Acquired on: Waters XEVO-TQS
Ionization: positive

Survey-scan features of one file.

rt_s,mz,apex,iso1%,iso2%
9,159.361,2.0e6,-,-
11,249.202,2.1e6,-,-
13,193.941,2.0e6,-,-
13,295.049,1.3e6,-,-
17,129.007,5.4e7,-,-
17,128.942,5.1e7,-,-
17,129.071,4.9e7,-,-
17,128.686,4.6e7,-,-
17,128.814,4.4e7,-,-
17,128.366,1.1e7,-,-
17,235.115,6.2e6,-,-
17,234.923,5.9e6,-,-
17,234.859,5.2e6,-,-
17,235.243,4.1e6,-,-
17,128.302,3.2e6,-,-
17,125.036,2.6e6,-,-
17,140.982,2.2e6,-,-
17,194.325,2.2e6,-,-
17,143.031,2.1e6,-,-
17,147.130,1.8e6,-,-
17,86.099,1.7e6,-,-
17,207.132,1.6e6,-,-
19,294.857,2.3e6,-,-
19,145.465,2.3e6,-,-
19,131.504,2.3e6,-,-
19,219.106,2.1e6,-,-
19,150.139,2.0e6,-,-
19,280.642,1.9e6,-,-
19,173.897,1.5e6,-,-
19,148.346,1.4e6,-,-
19,162.755,1.3e6,-,-
21,149.691,3.5e6,-,-
21,150.011,2.8e6,-,-
21,101.533,2.7e6,-,-
21,112.932,2.5e6,-,-
21,150.459,2.5e6,-,-
21,163.075,2.2e6,-,-
21,143.223,2.1e6,-,-
21,199.512,2.1e6,-,-
21,268.988,2.1e6,-,-
